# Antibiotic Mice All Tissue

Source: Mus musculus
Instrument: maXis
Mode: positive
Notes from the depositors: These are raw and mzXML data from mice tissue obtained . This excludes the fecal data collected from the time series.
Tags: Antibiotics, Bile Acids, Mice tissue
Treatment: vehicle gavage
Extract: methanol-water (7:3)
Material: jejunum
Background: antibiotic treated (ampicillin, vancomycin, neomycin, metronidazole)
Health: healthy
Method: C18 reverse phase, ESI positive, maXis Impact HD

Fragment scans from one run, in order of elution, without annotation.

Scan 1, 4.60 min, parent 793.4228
Product m/z	abundance
237.1234	61
287.1558	59
337.2454	284
462.1723	70
462.2669	1000
463.2689	208
464.2553	73
480.2774	650
481.2837	111
482.2808	55
498.2872	379
499.2885	138
516.1776	54
516.2936	336
518.2953	92
538.2788	230
539.2726	148
555.3123	54

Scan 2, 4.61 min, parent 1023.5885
Product m/z	abundance
462.2635	854
463.2754	260
480.2699	702
481.2861	163
482.2770	80
498.2896	898
499.2848	319
500.2937	170
516.2986	1000
517.2980	254
518.2991	166
538.2700	88
539.2820	102
1013.5831	319
1014.5723	112
1015.6096	170
1016.5955	87
1020.4853	81

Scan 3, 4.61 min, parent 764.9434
Product m/z	abundance
208.0641	49
215.1319	52
337.2520	115
390.2534	47
462.1867	52
462.2664	1000
463.2661	291
464.2755	131
480.2301	70
480.2776	757
481.2783	186
482.2771	82
498.2850	704
499.2908	219
516.2986	402
517.2994	85
538.2798	48
678.3519	59

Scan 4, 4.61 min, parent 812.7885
Product m/z	abundance
120.0815	66
203.1427	65
229.1570	101
243.1097	62
337.2517	148
338.2490	61
371.1722	61
411.1838	61
462.2642	1000
463.2718	200
464.2742	118
480.2851	301
481.2766	88
498.2943	123
516.3110	72
538.2851	158
560.2554	61
634.3399	61

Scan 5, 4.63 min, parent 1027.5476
Product m/z	abundance
337.2346	24
462.2634	479
463.2684	89
464.2700	21
480.2725	570
481.2755	117
482.2762	32
498.2838	959
499.2902	203
500.2896	26
516.2963	1000
517.2964	206
533.3232	28
538.2749	60
1013.5716	87
1014.5809	55
1015.6004	28

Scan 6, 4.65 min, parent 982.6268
Product m/z	abundance
199.1498	44
215.1398	50
337.2501	160
462.2690	1000
463.2683	196
464.2747	76
480.2271	47
480.2733	611
481.2791	229
482.2729	62
496.2676	44
498.2868	597
499.2882	155
500.2916	72
516.2982	238
517.2974	99
521.2744	52
538.2761	109

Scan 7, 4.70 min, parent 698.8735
Product m/z	abundance
120.0780	281
185.1275	115
185.1619	618
187.1042	155
201.1201	125
213.1609	1000
229.1601	139
272.1579	139
282.1412	152
299.1685	339
327.2088	111
337.2479	127
412.2539	179
413.2594	132
462.2699	348
463.2713	208
480.2704	139
636.3443	129

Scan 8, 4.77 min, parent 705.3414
Product m/z	abundance
129.1061	118
136.0759	93
143.1052	64
145.0556	61
162.0466	106
189.1212	62
190.0507	66
191.1158	64
200.0987	60
208.0592	1000
209.0613	121
230.1192	63
244.1304	77
244.1570	61
462.2674	188
463.2776	60
480.2834	118
705.3430	84

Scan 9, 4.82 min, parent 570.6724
Product m/z	abundance
110.0711	77
126.0219	71
129.0998	121
143.1173	68
187.1411	69
200.1400	88
217.1277	95
221.1247	309
249.1202	134
263.1286	115
367.3009	91
377.2770	152
395.2946	112
502.2874	330
503.2971	72
520.3018	1000
521.3107	180
568.2606	96

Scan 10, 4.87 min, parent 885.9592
Product m/z	abundance
161.0938	311
208.0627	164
214.1167	172
229.1516	490
260.1617	204
285.1509	228
317.1765	255
374.1980	760
401.1667	721
403.1769	155
445.2390	1000
446.2373	250
500.2344	283
522.3149	329
523.3204	191
747.3639	230
747.8678	209
797.3970	223

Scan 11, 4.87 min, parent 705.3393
Product m/z	abundance
126.0208	127
129.1048	60
157.0939	67
162.0511	167
171.1157	63
190.0483	106
191.0538	73
201.1215	112
208.0593	1000
209.0610	113
221.1286	71
376.2180	145
462.2563	131
480.2729	350
481.2810	134
612.2596	76
687.3195	68
688.3393	75

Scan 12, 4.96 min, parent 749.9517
Product m/z	abundance
339.2684	24
462.2632	23
464.2815	1000
465.2846	281
466.2846	77
482.2929	280
483.2968	100
484.3009	29
500.3034	62

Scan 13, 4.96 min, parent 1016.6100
Product m/z	abundance
462.2655	160
463.2688	62
464.2804	1000
465.2823	375
466.2792	82
480.2768	148
482.2912	432
483.2982	127
484.2909	70
498.2847	178
500.3000	122
504.2811	50
516.2980	69
517.3273	59
520.2769	47
522.2872	219
523.2921	57
999.6035	48

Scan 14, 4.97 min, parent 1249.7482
Product m/z	abundance
204.0883	53
464.2791	222
465.2866	97
466.2878	55
482.2920	288
483.2878	166
484.2909	130
498.3034	76
500.3015	284
501.3366	83
517.3307	62
981.5604	61
999.5953	1000
1000.5965	433
1001.4920	54
1001.5978	260
1002.6043	68
1169.5939	56

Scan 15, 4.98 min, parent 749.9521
Product m/z	abundance
462.2695	31
464.2810	1000
465.2857	295
466.2822	82
482.2924	313
483.2925	117
484.2948	33
500.2986	74
501.3042	23

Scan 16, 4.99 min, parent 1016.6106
Product m/z	abundance
462.2670	209
463.2703	58
464.2824	1000
465.2390	47
465.2832	268
466.2761	46
480.2776	127
482.2914	466
483.2953	94
498.2874	155
499.2922	57
500.3042	177
501.3056	68
516.2920	103
517.3274	72
522.2847	171
523.2847	73
999.6093	62

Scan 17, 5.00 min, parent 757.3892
Product m/z	abundance
133.0602	190
185.1279	77
204.0967	333
299.1319	96
314.1682	76
316.1692	144
333.1366	70
462.2675	201
464.2795	1000
465.2837	243
466.2792	91
480.2750	156
482.2924	386
483.2942	211
484.2943	72
498.2895	98
516.3041	85
522.2855	257

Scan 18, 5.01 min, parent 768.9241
Product m/z	abundance
177.0567	49
462.2652	69
463.2772	58
464.2834	1000
465.2890	294
466.2946	66
467.2863	39
482.2965	222
483.2917	116
484.2895	66
486.2522	44
498.2892	43
500.3156	44
504.2722	57
522.2867	284
523.2980	80
538.2896	61
674.8633	44

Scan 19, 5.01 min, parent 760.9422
Product m/z	abundance
185.1267	78
204.1010	92
299.1384	254
462.2678	117
464.2784	1000
465.2819	183
466.2870	100
475.1685	341
476.1736	90
480.2713	72
481.2771	74
482.2918	353
483.2937	77
498.2997	94
500.3065	92
504.2706	99
522.2875	490
523.2843	171

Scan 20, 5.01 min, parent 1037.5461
Product m/z	abundance
464.2811	1000
465.2807	323
482.2855	224
483.2986	102
500.3007	109
504.2532	74
509.2936	64
517.3198	79
522.2863	596
523.2891	213
538.2712	62
965.5166	124
966.4982	113
983.4936	98
999.6086	77
1001.5296	77
1002.5106	70
1037.5597	86

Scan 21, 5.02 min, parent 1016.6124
Product m/z	abundance
462.2747	118
464.2817	1000
465.2848	271
480.2773	209
482.2943	669
483.3062	228
484.3011	147
498.2907	294
499.2849	141
500.3020	667
501.2987	212
516.3011	258
517.3229	218
518.3354	129
522.2819	460
999.5940	358
1000.5977	194
1016.6059	199

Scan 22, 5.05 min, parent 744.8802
Product m/z	abundance
84.0444	91
130.0475	466
147.0771	1000
185.1600	153
202.1317	102
213.1572	86
215.1426	146
229.1071	103
243.1339	90
260.1579	762
261.1634	177
342.1860	161
464.2808	417
465.2837	299
482.2982	97
488.2534	765
489.2603	241
744.8877	90

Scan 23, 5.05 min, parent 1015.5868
Product m/z	abundance
462.2648	268
463.2723	130
464.2835	1000
465.2848	259
466.2868	110
480.2789	302
481.2760	108
482.2911	338
483.2787	124
498.2851	250
499.2825	73
500.3036	123
516.3166	64
517.3016	74
520.2258	36
522.2839	129
848.7731	41
999.6102	46

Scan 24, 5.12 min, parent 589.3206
Product m/z	abundance
86.0965	80
110.0708	103
129.0984	121
132.1010	97
136.0796	95
163.1510	77
173.0898	80
183.1498	201
207.1081	92
213.0865	136
215.1376	87
217.1392	147
220.0983	1000
221.0944	243
222.0585	90
226.0862	78
333.1832	143
471.2533	87

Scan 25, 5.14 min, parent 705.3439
Product m/z	abundance
86.0944	137
110.0735	146
120.0830	174
126.0220	122
127.0851	97
129.1039	125
135.1154	88
208.0589	745
209.1324	164
217.1346	95
227.1574	89
242.1521	149
264.1344	97
316.1657	92
337.2501	454
462.2627	1000
463.2693	291
464.2647	200

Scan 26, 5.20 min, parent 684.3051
Product m/z	abundance
86.0947	206
129.1050	147
130.0486	227
147.0743	369
151.0726	335
173.1226	172
184.1090	192
205.1187	163
212.1005	320
260.1623	137
297.1916	197
325.1848	163
358.2043	147
383.2556	191
471.2569	172
508.2719	1000
509.2659	208
622.0176	212

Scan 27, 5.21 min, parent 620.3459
Product m/z	abundance
86.0975	60
201.1054	216
229.1003	345
289.9385	76
292.9226	85
331.9537	107
342.1811	134
393.9669	201
395.9628	69
413.9751	158
415.9683	171
455.9882	202
475.9914	262
477.9873	477
495.9996	67
540.0048	1000
541.0049	115
558.0157	363

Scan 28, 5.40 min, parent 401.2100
Product m/z	abundance
108.0432	55
110.0593	62
116.0150	52
138.0490	47
139.0204	77
154.0322	112
212.1453	59
217.1575	55
218.1609	108
220.1739	53
222.1849	1000
223.1838	152
239.1503	218
246.1873	112
262.1808	327
263.1484	65
280.1752	304
308.1701	108

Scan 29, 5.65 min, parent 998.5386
Product m/z	abundance
117.0562	68
173.0880	77
186.1201	98
214.1131	80
229.1201	89
229.1555	1000
269.1076	58
312.2242	69
358.2013	67
360.1924	171
477.1977	58
487.3070	68
493.9062	59
510.2504	81
562.3007	67
585.3196	59
716.3618	63
998.5284	68

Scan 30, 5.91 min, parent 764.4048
Product m/z	abundance
102.0557	81
143.0955	68
216.1057	67
244.1083	59
262.1258	60
299.1365	188
300.1378	101
341.1154	58
353.2631	93
418.6526	62
437.2300	57
457.1294	66
475.1699	1000
476.1203	71
476.1814	284
547.2549	60
591.2750	59
715.3077	59

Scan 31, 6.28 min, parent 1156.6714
Product m/z	abundance
337.2722	951
338.2755	238
339.2762	26
478.2916	1000
479.2930	242
480.2961	36

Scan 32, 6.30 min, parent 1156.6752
Product m/z	abundance
337.2737	1000
338.2794	219
339.2806	28
478.2928	846
479.2937	212
480.3058	26
701.3691	22

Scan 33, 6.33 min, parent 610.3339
Product m/z	abundance
109.1041	170
122.0629	217
137.0601	1000
137.1349	152
138.0629	145
140.0691	182
158.0799	653
161.0602	145
175.1143	94
176.0900	150
177.0892	119
203.0689	150
220.0353	134
233.0779	105
277.0675	212
337.2727	710
338.2736	239
417.3343	143

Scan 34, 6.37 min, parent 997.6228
Product m/z	abundance
184.0728	460
185.0754	26
482.3244	21
520.3389	1000
521.3416	266
522.3453	42

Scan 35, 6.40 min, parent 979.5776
Product m/z	abundance
216.0641	67
337.2740	304
338.2710	77
361.2728	372
362.2763	77
460.2811	217
461.2853	38
478.2931	887
479.2938	117
480.3036	50
482.3317	60
484.2849	177
485.2807	29
486.2893	30
500.2743	137
502.2915	1000
503.2977	296
504.3034	53

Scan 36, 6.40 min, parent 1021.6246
Product m/z	abundance
184.0728	1000
185.0722	47
337.2705	181
385.2696	88
479.2986	44
494.3281	71
502.2882	159
516.2995	55
520.3392	425
521.3406	124
522.3478	44
524.2766	81
526.3126	75
542.3237	95
544.2707	55
544.3370	457
545.3404	131
548.2702	49

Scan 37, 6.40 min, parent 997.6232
Product m/z	abundance
184.0736	1000
185.0776	64
337.2690	48
361.2819	63
460.2735	73
478.2936	87
479.2935	86
494.3159	242
495.3359	49
500.2764	146
502.2912	117
520.3391	659
521.3438	228
524.2765	86
526.3024	50
544.3371	66
545.3398	76
566.3271	49

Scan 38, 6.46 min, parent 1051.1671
Product m/z	abundance
104.1058	36
520.3391	528
521.3425	167
522.3466	40
542.3215	826
543.2528	20
543.3308	232
544.3384	1000
545.3431	344
546.3486	47
568.3278	20
1039.6747	123
1040.6610	27
1040.7007	38

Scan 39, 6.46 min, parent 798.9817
Product m/z	abundance
86.0851	56
104.1063	1000
184.0707	91
185.0762	51
483.2566	113
503.2668	51
520.3347	311
521.3445	135
522.2415	56
542.3290	628
543.3312	135
544.3372	175
566.3235	226
567.3277	68

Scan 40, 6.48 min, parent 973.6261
Product m/z	abundance
104.1084	63
184.0729	151
313.2710	24
502.3322	35
520.2783	57
520.3383	1000
521.3419	315
522.3439	63

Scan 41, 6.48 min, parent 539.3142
Product m/z	abundance
98.9868	32
104.1072	495
119.0857	27
146.9815	128
155.0127	40
155.9939	26
171.1224	32
183.1209	24
184.0721	164
337.2759	104
385.2704	41
471.1612	30
483.2455	1000
484.2505	72
502.3303	37
503.3505	30
507.2271	25
520.3453	40

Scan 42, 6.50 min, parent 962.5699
Product m/z	abundance
104.1096	57
105.0937	37
184.0780	35
198.0540	43
237.2156	30
313.1995	41
313.2734	1000
314.2290	33
314.2724	144
330.1654	30
354.2360	35
436.2814	36
454.2919	321
455.2751	32
480.2751	37
484.2791	38
520.3422	31
591.3317	32

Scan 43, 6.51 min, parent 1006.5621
Product m/z	abundance
106.0512	228
217.1174	110
260.0505	92
313.2756	896
314.2790	305
315.2903	76
326.2647	94
337.2756	72
364.2928	71
393.2406	446
394.2424	129
401.2132	83
480.2723	377
496.3535	63
498.2831	1000
499.2916	246
500.2875	90
531.2720	79

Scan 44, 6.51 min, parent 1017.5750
Product m/z	abundance
155.0043	67
184.0748	40
229.0424	32
247.0570	36
263.2426	36
313.2674	45
337.2755	1000
338.2769	259
339.2778	76
363.2896	55
364.2915	68
473.2645	150
474.2645	34
491.2699	61
508.3497	37
520.3383	149
521.3328	70
542.3195	40

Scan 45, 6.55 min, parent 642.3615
Product m/z	abundance
122.0551	93
140.0716	106
151.0753	653
152.0736	237
165.0921	144
170.0773	121
175.0797	105
188.0912	443
206.1009	108
217.0848	90
291.0815	82
339.2881	1000
340.2908	106
341.3014	80
431.3416	77
540.3187	123
558.3235	172
606.3394	80

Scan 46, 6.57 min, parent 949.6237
Product m/z	abundance
184.0727	675
185.0770	50
478.3315	25
496.3398	1000
497.3432	248
498.3481	41

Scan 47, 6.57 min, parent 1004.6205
Product m/z	abundance
104.1067	49
184.0741	1000
185.0775	56
313.2754	27
454.2759	63
478.3336	24
496.3388	729
497.3388	292
498.3430	63
506.3674	56
508.3316	95
509.3413	48
518.3277	80
519.3140	22
546.3550	35
547.3569	58
548.3472	21

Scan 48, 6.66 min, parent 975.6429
Product m/z	abundance
104.1079	75
184.0730	112
478.3382	36
496.3407	1000
497.3443	270
498.3482	52

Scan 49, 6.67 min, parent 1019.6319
Product m/z	abundance
104.1067	328
184.0751	130
459.2314	45
460.2440	51
478.3136	27
496.3408	1000
497.3438	397
498.3442	94
518.3173	152
519.3226	144
520.3379	167
521.3468	67
522.3464	32
1015.6324	47
1015.6769	59
1016.6653	56
1016.7099	32
1017.6750	36

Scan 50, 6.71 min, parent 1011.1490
Product m/z	abundance
104.1064	50
184.0711	30
480.3104	189
481.3035	31
496.3383	1000
497.2783	25
497.3438	221
498.3395	46
510.3512	23
518.3202	364
519.3323	122
520.3511	43
522.3536	75
523.3524	38
524.2938	21
535.3495	30
992.6898	21

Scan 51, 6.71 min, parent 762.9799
Product m/z	abundance
104.0440	48
104.1080	1000
105.1126	80
106.1077	53
184.0746	390
185.0835	61
186.0628	49
299.1236	49
313.2513	54
459.2382	70
466.2881	50
496.3397	409
497.3282	94
498.3489	53
516.3043	56
518.3219	360
519.3357	203
760.5446	73

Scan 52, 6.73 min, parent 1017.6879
Product m/z	abundance
104.1065	117
184.0730	826
185.0787	52
478.3313	43
480.3082	32
496.3391	1000
497.3436	288
498.3438	48
518.3281	58
520.3395	35
522.2847	22
522.3553	860
523.3620	274
524.3579	55
536.3771	24
625.4626	22
1015.6894	34
1017.6910	388

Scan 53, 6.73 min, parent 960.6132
Product m/z	abundance
339.2891	323
340.2914	65
419.2552	34
462.2970	179
463.3023	48
480.3085	1000
481.3115	247
482.3154	48

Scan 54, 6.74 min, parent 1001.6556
Product m/z	abundance
184.0731	552
185.0758	40
480.3065	43
496.3403	33
504.3486	26
518.3211	80
519.3273	22
520.3385	42
522.3546	1000
523.3585	270
524.3602	36

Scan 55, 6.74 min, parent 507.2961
Product m/z	abundance
104.0677	75
104.1067	403
105.1102	86
176.9955	111
184.0727	1000
195.0043	272
269.0369	75
271.9847	106
313.2733	266
339.3012	122
412.2417	84
415.2217	85
459.2459	83
461.2842	105
475.2126	463
478.3242	124
491.1859	177
496.3326	210

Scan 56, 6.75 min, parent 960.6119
Product m/z	abundance
216.0620	39
308.2964	21
339.2894	429
340.2919	83
419.2584	38
462.2983	237
463.3016	56
480.3098	1000
481.3142	275
482.3156	47
522.3550	25

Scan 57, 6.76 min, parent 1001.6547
Product m/z	abundance
104.1071	26
184.0728	796
185.0780	50
480.3085	53
481.3109	29
496.3383	30
502.2916	26
504.3411	21
518.3191	130
519.3234	44
520.3405	90
522.3540	1000
523.2791	23
523.3567	313
524.3669	49

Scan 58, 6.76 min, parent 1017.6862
Product m/z	abundance
104.1060	104
184.0301	51
184.0725	840
339.2973	55
438.2988	143
478.3246	53
480.3126	99
496.3395	1000
497.3443	334
518.3262	115
519.3246	56
520.3479	53
521.3388	46
522.3556	779
523.3629	136
524.3627	45
540.3696	137
1017.6942	266

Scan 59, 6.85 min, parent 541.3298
Product m/z	abundance
104.1072	580
105.1081	29
146.9799	50
184.0738	24
240.1003	38
339.2873	61
475.2084	36
485.1801	22
485.2642	1000
486.2629	65
504.2770	26
504.3450	85

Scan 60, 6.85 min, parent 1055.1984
Product m/z	abundance
104.1032	27
184.0688	29
496.3436	28
504.3476	30
505.3462	35
520.3459	20
522.3579	1000
523.3592	332
524.3701	59
544.3362	298
545.3389	81
546.3339	25
572.3667	27
1039.6697	34
1043.7081	185
1044.7223	111
1045.7310	55

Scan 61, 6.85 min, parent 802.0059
Product m/z	abundance
104.1068	966
180.0963	70
184.0745	53
243.1328	56
316.1732	78
327.1936	66
340.2760	82
480.3232	58
485.2664	83
504.3500	72
505.5757	54
522.3495	335
544.3376	1000
545.3444	298
546.3385	79
625.4548	56
802.0114	68

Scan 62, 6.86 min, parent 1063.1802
Product m/z	abundance
73.0640	32
104.1082	309
337.2372	32
441.1788	33
462.2990	38
480.3121	104
519.3240	32
522.3517	390
523.3647	157
536.3765	31
544.3378	1000
545.3429	308
546.3353	81

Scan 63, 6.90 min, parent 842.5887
Product m/z	abundance
104.1064	210
105.1117	35
483.2439	32
485.2625	313
486.2679	94
542.3219	35
544.3360	1000
545.3406	251
546.3457	34

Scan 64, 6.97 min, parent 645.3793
Product m/z	abundance
122.0567	135
140.0701	128
152.0697	153
184.0691	68
188.0926	619
189.0970	82
206.1013	244
220.0368	81
252.2693	75
282.2808	653
283.2764	123
294.0743	131
341.3025	1000
342.2834	102
342.3126	104
542.3282	112
543.3232	97
560.3387	155

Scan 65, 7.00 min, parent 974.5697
Product m/z	abundance
104.1063	33
184.0747	47
341.3056	1000
342.3090	211
343.3164	33
421.2795	24
504.3428	21
522.3597	111
523.3533	28
526.3132	136
527.3138	42

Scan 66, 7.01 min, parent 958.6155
Product m/z	abundance
104.1064	68
184.0725	105
492.3434	28
508.3820	24
510.3564	1000
511.3607	265
512.3595	46

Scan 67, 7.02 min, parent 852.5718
Product m/z	abundance
86.0952	35
104.1066	579
105.1115	39
130.1035	37
184.0785	115
343.3149	41
473.2600	432
474.2590	187
510.3481	46
530.3569	39
532.2440	58
532.3391	1000
533.3425	324
534.2981	38
534.3471	124
548.3486	39
548.3848	44
549.3712	62

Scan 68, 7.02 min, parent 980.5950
Product m/z	abundance
104.1070	126
341.3048	20
342.3026	22
473.2669	62
474.2740	25
510.3494	50
511.3519	21
531.3558	20
532.3357	1000
533.3395	317
534.3522	48
548.3920	27
559.2920	20

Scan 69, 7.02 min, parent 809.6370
Product m/z	abundance
86.0946	40
104.1072	389
146.9881	26
175.1274	25
184.0731	829
185.0752	88
186.0765	26
282.2776	31
492.3472	49
508.3690	33
510.2810	34
510.3551	1000
511.3635	343
512.3306	22
512.3815	40

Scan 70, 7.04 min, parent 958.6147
Product m/z	abundance
104.1077	75
184.0736	124
337.2641	22
492.3411	38
510.2615	21
510.3528	1000
511.3580	224
512.3622	50
532.3396	32

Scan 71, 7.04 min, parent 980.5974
Product m/z	abundance
104.1072	214
105.1090	45
184.0726	59
194.9966	43
269.1191	38
341.2982	85
342.3091	106
356.1817	49
431.2429	42
473.2617	164
474.2700	48
488.2393	41
510.3537	155
530.2411	57
532.3372	1000
533.2496	58
533.3380	291
801.4311	44

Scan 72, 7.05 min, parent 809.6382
Product m/z	abundance
104.1055	105
115.0824	24
140.0702	23
143.1198	37
146.9812	45
183.8754	25
184.0720	1000
185.0746	56
186.0733	26
189.0504	25
282.2825	25
283.2852	27
492.3448	22
508.3821	34
509.3675	30
510.2728	39
510.3524	523
511.3584	134

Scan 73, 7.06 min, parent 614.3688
Product m/z	abundance
109.0979	73
110.0580	97
122.0611	176
140.0705	138
158.0826	419
159.0869	94
174.0970	66
176.0923	297
216.1082	66
220.0375	221
282.2818	101
294.0734	136
300.1751	67
341.3029	1000
342.3068	236
343.3128	80
389.1871	67
560.3390	70

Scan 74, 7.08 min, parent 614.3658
Product m/z	abundance
110.0555	53
122.0610	89
140.0751	203
141.0742	54
158.0877	225
174.0884	40
176.0907	255
177.0928	46
194.0965	35
220.0351	67
240.0987	50
276.0522	44
294.0863	114
317.2053	75
341.3068	1000
342.3223	130
542.3251	92
560.3484	133
